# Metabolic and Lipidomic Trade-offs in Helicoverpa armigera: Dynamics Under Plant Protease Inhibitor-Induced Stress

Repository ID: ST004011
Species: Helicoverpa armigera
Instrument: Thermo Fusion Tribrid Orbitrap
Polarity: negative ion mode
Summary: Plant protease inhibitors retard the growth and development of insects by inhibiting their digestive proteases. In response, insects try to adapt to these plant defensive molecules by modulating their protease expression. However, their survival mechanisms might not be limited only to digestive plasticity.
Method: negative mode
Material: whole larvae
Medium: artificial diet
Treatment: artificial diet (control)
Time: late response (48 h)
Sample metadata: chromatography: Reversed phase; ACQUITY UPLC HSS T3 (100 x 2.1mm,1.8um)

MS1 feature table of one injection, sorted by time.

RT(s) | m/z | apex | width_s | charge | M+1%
173 | 507.3150 | 1.4e4 | 25 | - | -
175 | 362.2469 | 4.1e4 | 14 | 1 | 20
175 | 381.2318 | 1.6e4 | 20 | - | -
176 | 372.2755 | 7.0e4 | 14 | 1 | 26
176 | 971.6113 | 3.2e4 | 11 | 1 | 49
176 | 540.3556 | 2.4e4 | 12 | - | -
176 | 578.3463 | 2.2e4 | 16 | - | -
176 | 1059.6634 | 2.2e4 | 11 | 1 | 60
178 | 530.3020 | 4.6e4 | 16 | 1 | 31
178 | 670.2891 | 3.0e4 | 14 | 1 | 28
178 | 598.2898 | 2.5e4 | 16 | 1 | 40
178 | 806.2642 | 2.3e4 | 14 | 1 | 35
178 | 874.2511 | 1.4e4 | 16 | 1 | 33
178 | 1103.6506 | 1.4e4 | 9 | - | -
178 | 381.3013 | 1.3e4 | 41 | - | -
178 | 1039.5985 | 1.3e4 | 16 | - | -
178 | 1127.6506 | 1.3e4 | 11 | - | -
178 | 1107.5864 | 1.1e4 | 14 | 1 | 61
178 | 592.3033 | 1.0e4 | 14 | - | -
180 | 812.2809 | 5.5e4 | 16 | 1 | 30
180 | 480.3095 | 4.0e4 | 14 | - | -
180 | 1035.6635 | 2.5e4 | 11 | 1 | 48
180 | 666.2773 | 2.4e4 | 14 | - | -
180 | 624.2929 | 2.1e4 | 14 | - | -
180 | 734.2650 | 1.5e4 | 16 | 1 | 54
180 | 497.3484 | 1.3e4 | 41 | - | -
180 | 942.2387 | 1.3e4 | 14 | - | -
180 | 540.2998 | 1.3e4 | 11 | - | -
180 | 896.2417 | 1.0e4 | 14 | - | -
182 | 880.2681 | 2.7e4 | 16 | 1 | 30
182 | 738.2768 | 2.6e4 | 14 | 1 | 26
182 | 692.2800 | 2.1e4 | 14 | - | -
182 | 760.2670 | 1.7e4 | 12 | - | -
182 | 948.2556 | 1.3e4 | 14 | 1 | 48
182 | 270.7791 | 1.2e4 | 46 | - | -
182 | 802.2522 | 1.0e4 | 16 | - | -
182 | 828.2546 | 9.8e3 | 14 | - | -
184 | 588.8977 | 2.1e4 | 25 | - | -
184 | 468.8965 | 1.6e4 | 27 | - | -
184 | 436.8771 | 1.0e4 | 11 | - | -
184 | 598.8545 | 9.5e3 | 25 | - | -
185 | 409.2360 | 1.7e4 | 32 | - | -
185 | 409.2266 | 1.6e4 | 12 | - | -
185 | 362.9410 | 1.6e4 | 21 | - | -
185 | 306.9191 | 1.4e4 | 27 | - | -
185 | 400.9092 | 1.1e4 | 28 | - | -
185 | 322.9138 | 1.0e4 | 28 | - | -
185 | 332.9219 | 9.8e3 | 25 | - | -
185 | 294.9534 | 9.1e3 | 27 | - | -
187 | 316.9478 | 8.1e4 | 27 | - | -
187 | 384.9352 | 6.4e4 | 25 | 1 | 8
187 | 435.2516 | 5.7e4 | 14 | 1 | 22
187 | 452.9228 | 5.7e4 | 25 | - | -
187 | 501.3910 | 5.3e4 | 14 | 1 | 31
187 | 378.9184 | 5.3e4 | 27 | - | -
187 | 248.9605 | 4.8e4 | 27 | - | -
187 | 446.9059 | 4.8e4 | 25 | - | -
187 | 310.9310 | 3.5e4 | 30 | - | -
187 | 242.9435 | 2.7e4 | 25 | - | -
187 | 394.8910 | 2.3e4 | 28 | - | -
187 | 441.2501 | 2.0e4 | 9 | - | -
187 | 402.2684 | 1.7e4 | 16 | 1 | 29
187 | 536.8844 | 1.4e4 | 12 | - | -
187 | 462.8795 | 1.4e4 | 27 | - | -
187 | 374.9065 | 1.4e4 | 14 | - | -
187 | 260.8737 | 1.3e4 | 30 | - | -
187 | 878.6246 | 1.3e4 | 9 | - | -
187 | 535.2409 | 1.3e4 | 12 | - | -
187 | 603.2280 | 1.2e4 | 9 | - | -
187 | 442.8942 | 1.1e4 | 23 | - | -
187 | 508.8762 | 9.9e3 | 23 | - | -
187 | 510.8814 | 9.1e3 | 12 | - | -
189 | 587.2540 | 5.7e4 | 9 | 1 | 40
189 | 520.9102 | 4.2e4 | 21 | - | -
189 | 619.4218 | 3.9e4 | 28 | 1 | 43
189 | 514.8932 | 3.9e4 | 25 | - | -
189 | 655.2416 | 3.7e4 | 9 | 1 | 30
189 | 582.8810 | 2.9e4 | 23 | - | -
189 | 723.2291 | 2.7e4 | 9 | 1 | 30
189 | 513.2495 | 2.2e4 | 9 | - | -
189 | 255.2330 | 2.0e4 | 23 | - | -
189 | 423.2516 | 1.9e4 | 12 | - | -
189 | 581.2368 | 1.9e4 | 9 | 1 | 29
189 | 299.0955 | 1.7e4 | 14 | - | -
189 | 650.8682 | 1.7e4 | 14 | - | -
189 | 649.2246 | 1.7e4 | 9 | - | -
189 | 509.2376 | 1.6e4 | 9 | - | -
189 | 530.8665 | 1.6e4 | 23 | - | -
189 | 419.2683 | 1.5e4 | 12 | - | -
189 | 717.2120 | 1.4e4 | 9 | - | -
189 | 468.2691 | 1.4e4 | 7 | - | -
189 | 326.9034 | 1.3e4 | 32 | - | -
189 | 440.8891 | 1.3e4 | 27 | - | -
189 | 328.0983 | 1.2e4 | 11 | - | -
189 | 425.2581 | 1.1e4 | 16 | - | -
189 | 576.8636 | 1.1e4 | 16 | - | -
189 | 671.2156 | 1.0e4 | 7 | - | -
189 | 467.2529 | 9.9e3 | 7 | - | -
189 | 254.9264 | 9.6e3 | 27 | - | -
189 | 368.8896 | 9.5e3 | 18 | - | -
